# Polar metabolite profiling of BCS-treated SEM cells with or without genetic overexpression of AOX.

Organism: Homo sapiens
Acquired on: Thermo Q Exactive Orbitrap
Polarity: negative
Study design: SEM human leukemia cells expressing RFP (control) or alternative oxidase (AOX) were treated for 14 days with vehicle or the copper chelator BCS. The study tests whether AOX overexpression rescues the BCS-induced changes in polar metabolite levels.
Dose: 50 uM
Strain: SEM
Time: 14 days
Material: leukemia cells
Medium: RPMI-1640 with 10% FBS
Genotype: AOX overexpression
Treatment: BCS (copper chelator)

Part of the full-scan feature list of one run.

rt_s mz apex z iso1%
112 318.998 5.1e5 - -
112 228.022 4.6e5 - -
112 337.012 4.4e5 - -
112 799.255 4.2e5 - -
112 832.987 3.3e5 - -
112 239.129 3.3e5 - -
112 213.186 2.8e5 - -
112 154.984 2.6e5 - -
112 277.990 2.2e5 - -
114 409.984 4.1e5 - -
114 506.978 2.2e5 - -
114 456.972 1.1e6 1 24
114 199.170 1.1e6 - -
114 792.543 9.0e5 1 46
114 239.059 4.8e5 - -
114 352.981 4.5e5 - -
114 223.028 3.3e5 - -
114 866.560 1.9e5 - -
114 699.500 1.6e5 - -
114 135.986 1.3e5 - -
115 393.021 7.7e5 - -
115 233.155 3.9e5 - -
115 422.755 1.6e5 - -
115 848.608 8.7e5 1 47
115 349.977 7.5e5 - -
115 744.557 6.8e5 - -
115 193.008 6.2e5 - -
115 205.160 3.5e5 - -
115 332.974 3.3e5 - -
115 257.981 3.1e5 - -
115 249.149 3.0e5 - -
115 505.970 2.4e5 - -
115 528.272 2.2e5 - -
115 575.995 2.1e5 - -
115 223.134 1.9e5 - -
115 765.532 1.8e5 - -
115 252.481 1.8e5 - -
115 267.160 1.6e5 - -
115 338.106 1.4e5 - -
115 95.980 1.4e5 - -
115 248.080 1.3e5 - -
115 195.139 1.2e5 - -
115 240.059 7.9e4 - -
115 235.134 6.7e4 - -
116 394.965 8.1e5 - -
116 503.972 3.8e5 - -
117 763.566 1.4e6 1 43
117 269.139 6.0e5 - -
117 258.007 5.3e5 - -
117 185.155 5.1e5 - -
117 251.483 4.4e5 2 18
117 551.957 4.1e5 1 34
117 354.101 2.8e5 - -
117 236.484 2.5e5 - -
117 271.228 2.3e5 - -
117 616.473 2.0e5 - -
117 422.012 1.2e5 - -
117 335.223 1.1e5 - -
117 283.155 9.3e4 - -
117 642.488 8.5e4 - -
117 329.103 8.0e4 - -
117 288.045 6.5e4 - -
118 639.900 4.1e5 1 31
118 227.165 1.6e5 - -
118 515.990 1.5e5 - -
118 402.021 1.4e5 - -
118 243.160 7.0e4 - -
118 860.615 4.8e5 - -
118 216.124 3.0e5 - -
118 211.134 1.9e5 - -
118 499.099 1.9e5 1 41
118 872.604 1.8e5 1 31
118 270.171 1.5e5 - -
118 255.160 1.4e5 - -
118 200.173 1.2e5 - -
118 716.526 1.2e5 - -
118 285.206 1.2e5 - -
118 854.597 1.1e5 - -
118 236.105 9.7e4 - -
118 752.560 9.2e4 - -
118 255.123 8.4e4 - -
118 464.315 7.5e4 - -
119 477.079 8.7e4 - -
120 226.181 3.8e5 1 12
120 253.144 2.5e5 1 15
120 213.149 2.3e5 - -
120 765.573 2.2e5 - -
120 209.155 1.4e5 - -
120 187.134 1.1e5 - -
120 221.154 8.0e4 - -
120 386.934 6.5e4 - -
121 302.060 1.2e6 1 14
121 376.973 3.3e5 - -
121 332.984 3.3e5 1 13
121 485.084 1.0e5 1 21
121 227.038 1.0e5 - -
121 354.962 5.5e5 1 14
121 138.002 4.0e5 - -
121 262.064 3.2e5 1 17
121 480.309 1.9e5 1 27
121 123.015 1.5e5 - -
121 500.277 1.5e5 1 34
121 585.361 1.2e5 1 25
121 806.595 1.0e5 - -
121 124.022 9.5e4 - -
121 209.095 9.3e4 - -
121 307.213 8.4e4 - -
121 140.017 7.3e4 - -
121 199.983 6.2e4 - -
122 591.944 1.4e5 1 26
122 240.160 1.1e5 - -
123 212.012 1.2e6 1 12
123 270.207 7.3e5 1 18
123 498.289 7.2e5 1 31
123 221.082 3.0e5 - -
123 166.040 2.9e5 - -
123 199.134 1.7e5 - -
123 153.092 1.1e5 - -
123 155.108 9.5e4 - -
123 149.097 8.0e4 - -
123 437.267 8.0e4 - -
123 306.995 7.8e4 - -
124 301.011 1.2e5 - -
124 303.947 1.1e5 - -
124 201.113 4.3e5 - -
124 584.357 4.0e5 - -
124 279.044 3.7e5 1 13
124 149.009 3.7e5 - -
124 177.092 2.6e5 - -
124 482.254 2.3e5 2 53
124 318.967 2.2e5 1 9
124 229.959 1.8e5 - -
124 582.342 1.7e5 1 28
124 242.052 1.4e5 - -
124 362.957 1.2e5 - -
124 449.048 1.2e5 1 20
124 163.113 1.2e5 - -
124 249.170 9.1e4 - -
124 873.675 8.9e4 - -
124 247.054 8.0e4 - -
124 287.223 7.2e4 - -
124 446.897 7.0e4 - -
124 435.252 6.5e4 - -
124 279.000 6.3e4 - -
124 348.996 6.2e4 - -
125 316.040 1.2e5 - -
125 323.034 1.2e5 - -
125 282.020 8.3e4 - -
125 255.113 7.1e4 - -
126 256.192 2.8e5 1 13
126 471.069 1.6e5 1 26
126 215.165 1.2e5 - -
126 211.098 1.1e5 - -
126 463.064 9.5e4 1 21
126 227.129 8.1e4 - -
126 241.108 6.5e4 - -
127 344.027 3.7e5 1 14
127 556.327 2.4e5 1 31
127 263.023 6.8e4 - -
127 214.018 2.0e5 - -
127 170.985 1.5e5 - -
127 254.022 1.1e5 - -
127 169.123 9.3e4 - -
127 197.082 6.3e4 - -
128 378.022 3.6e5 - -
129 224.038 2.7e5 - -
129 255.984 1.9e5 - -
129 214.181 1.8e5 - -
129 154.006 1.8e5 - -
129 151.010 1.4e5 - -
129 141.092 1.3e5 - -
129 268.028 1.3e5 - -
129 149.036 1.2e5 - -
129 182.009 1.2e5 - -
129 272.050 1.1e5 - -
129 254.051 1.1e5 - -
129 334.033 1.1e5 - -
129 284.049 1.0e5 - -
129 465.018 9.7e4 1 22
129 318.055 9.1e4 - -
129 168.984 8.6e4 - -
129 242.023 7.1e4 - -
129 167.108 6.1e4 - -
130 272.062 3.7e5 1 18
130 307.112 1.3e5 1 28
130 489.025 6.7e4 - -
130 393.981 7.8e5 1 19
130 197.996 7.1e5 1 9
130 182.038 5.6e5 - -
130 185.118 2.4e5 - -
130 285.218 2.1e5 1 16
130 136.040 1.8e5 - -
130 225.149 1.5e5 - -
130 184.035 1.4e5 - -
130 213.023 1.1e5 - -
130 349.992 1.1e5 - -
130 289.932 1.0e5 - -
130 135.971 9.2e4 - -
130 233.039 7.5e4 - -
130 261.946 7.3e4 - -
130 465.145 7.2e4 - -
130 151.051 6.9e4 - -
131 438.991 1.4e5 1 20
131 268.072 1.4e5 - -
132 184.017 2.1e5 - -
132 321.001 1.5e5 - -
132 517.988 1.5e5 1 22
132 241.192 9.1e4 - -
132 186.014 8.9e4 - -
132 201.149 6.2e4 - -
133 448.307 6.6e5 1 31
133 295.898 4.6e5 1 8
133 366.063 2.8e5 1 25
133 570.040 7.0e4 - -
133 413.063 4.8e5 1 22
133 681.046 1.7e5 1 33
133 435.032 1.2e5 - -
133 159.102 1.1e5 - -
133 260.493 7.3e4 - -
133 103.040 7.3e4 - -
133 213.077 7.1e4 - -
133 145.123 7.0e4 - -
134 312.055 4.9e5 1 15
134 268.064 1.7e5 1 6
135 322.073 2.6e5 1 20
135 536.043 1.1e5 - -
135 170.028 7.4e4 - -
136 561.969 3.1e5 - -
136 129.055 8.0e5 - -
136 178.984 3.1e5 - -
136 185.028 2.7e5 - -
136 318.985 2.6e5 1 14
136 148.988 2.1e5 - -
136 514.283 1.7e5 1 32
136 468.953 1.7e5 - -
136 145.087 1.7e5 - -
136 150.019 1.5e5 - -
136 285.994 1.3e5 - -
136 155.071 9.6e4 - -
136 412.973 6.6e4 - -
136 274.000 6.5e4 - -
137 449.048 2.2e5 1 26
138 171.103 7.1e5 - -
138 136.994 6.9e5 - -
138 276.011 5.5e5 2 31
138 207.012 3.1e5 - -
138 547.952 2.4e5 1 22
138 241.084 1.8e5 - -
138 149.000 1.8e5 - -
138 135.945 1.6e5 - -
138 187.134 1.5e5 - -
138 127.076 1.5e5 - -
138 179.055 1.4e5 - -
138 425.081 1.3e5 - -
138 285.125 1.3e5 - -
138 112.985 1.2e5 - -
138 547.076 1.1e5 1 34
138 231.123 9.9e4 - -
138 527.033 9.8e4 - -
138 281.161 9.6e4 - -
138 175.097 9.5e4 - -
138 149.042 8.6e4 - -
138 185.986 8.6e4 - -
138 96.977 6.9e4 - -
138 513.994 6.7e4 - -
138 350.045 6.4e4 - -
138 425.962 6.3e4 - -
138 263.150 6.1e4 - -
139 560.992 1.5e6 1 21
139 480.975 3.1e5 - -
139 381.091 1.5e5 - -
139 553.028 9.3e4 - -
139 423.965 8.8e4 - -
139 482.971 8.6e4 - -
139 434.022 8.4e4 - -
139 254.013 7.1e4 - -
139 221.999 6.7e4 - -
139 518.050 1.3e6 - -
139 214.145 1.2e6 - -
139 126.995 1.2e6 1 6
139 206.004 1.1e6 1 9
139 197.012 7.1e5 - -
139 151.051 5.8e5 - -
139 183.102 4.6e5 - -
139 443.037 4.6e5 1 26
139 176.035 4.5e5 - -
139 173.118 4.2e5 - -
139 256.155 4.1e5 1 20
139 157.087 3.5e5 - -
139 398.230 3.0e5 1 27
139 277.010 3.0e5 2 35
139 163.076 2.4e5 - -
139 312.996 2.3e5 - -
139 169.087 2.1e5 - -
139 187.098 2.0e5 - -
139 258.171 2.0e5 - -
139 219.023 1.9e5 - -
139 545.973 1.9e5 1 28
139 122.025 1.9e5 - -
139 270.044 1.8e5 - -
139 302.990 1.7e5 - -
139 130.059 1.6e5 - -
139 199.097 1.6e5 - -
139 483.022 1.5e5 - -
139 334.050 1.5e5 - -
139 110.991 1.5e5 - -
139 184.961 1.5e5 - -
139 336.996 1.4e5 - -
139 464.301 1.4e5 - -
139 154.087 1.4e5 - -
139 173.082 1.3e5 - -
139 529.997 1.2e5 1 35
139 399.048 1.2e5 - -
139 147.056 1.2e5 - -
139 320.089 1.1e5 - -
139 123.009 1.1e5 - -
139 112.040 1.1e5 - -
139 325.165 1.0e5 - -
139 146.025 1.0e5 - -
139 428.002 9.9e4 - -
139 113.061 9.5e4 - -
139 471.991 8.3e4 - -
139 315.181 7.8e4 - -
139 352.047 7.7e4 - -
139 514.672 7.6e4 - -
139 241.108 7.2e4 - -
139 344.035 6.5e4 - -
139 347.018 6.3e4 - -
139 341.161 6.3e4 - -
139 581.924 6.3e4 - -
140 461.040 1.3e6 1 17
140 515.980 1.2e6 1 23
140 490.881 5.3e5 1 19
140 475.110 4.3e5 1 23
140 373.991 2.9e5 1 10
140 421.017 2.1e5 - -
140 549.949 1.9e5 1 22
140 232.024 1.9e5 - -
140 497.092 1.8e5 - -
140 241.144 1.3e5 - -
140 385.034 1.2e5 1 11
140 526.165 1.1e5 - -
140 229.023 9.9e4 - -
140 253.046 7.4e4 - -
141 519.069 7.2e5 1 33
141 260.028 6.1e5 2 32
141 350.975 2.3e5 - -
141 185.082 2.0e5 - -
141 646.987 1.9e5 1 34
141 199.007 1.8e5 - -
141 254.698 1.6e5 3 41
141 109.041 1.3e5 - -
141 242.013 1.3e5 - -
141 429.022 1.1e5 1 14
141 577.122 1.0e5 - -
141 348.977 8.1e4 - -
141 257.175 7.8e4 - -
141 244.155 6.7e4 - -
141 346.980 6.5e4 - -
141 466.986 6.4e4 - -
141 330.001 6.1e4 - -
142 536.095 1.2e5 1 47
142 131.071 1.7e5 - -
142 541.050 9.5e4 1 27
142 200.129 7.9e4 - -
142 243.160 7.6e4 - -
142 419.003 6.7e4 - -
144 93.034 3.2e5 - -
144 169.098 1.2e5 - -
145 850.614 7.3e4 - -
145 92.025 6.3e4 - -
145 154.014 6.2e4 - -
147 178.999 2.8e5 - -
147 172.991 1.4e5 - -
147 116.035 6.6e4 - -
148 166.054 6.5e5 - -
148 366.350 1.8e5 - -
148 257.981 1.4e5 - -
148 100.985 9.8e4 - -
148 172.958 9.7e4 - -
148 182.009 6.8e4 - -
148 136.016 6.8e4 - -
148 111.020 6.4e4 - -
148 244.985 6.4e4 - -
150 148.999 1.6e5 - -
150 137.024 1.4e5 - -
150 147.056 9.7e4 - -
150 398.969 9.4e4 - -
150 183.994 8.1e4 - -
151 136.994 9.7e5 - -
151 182.987 7.9e5 - -
151 248.973 6.9e5 - -
151 179.000 3.5e5 - -
151 151.040 3.4e5 - -
151 148.999 2.7e5 - -
151 135.971 1.2e5 - -
151 171.012 7.1e4 - -
151 130.017 6.2e4 - -
152 605.970 3.3e5 1 29
152 337.991 1.3e5 1 19
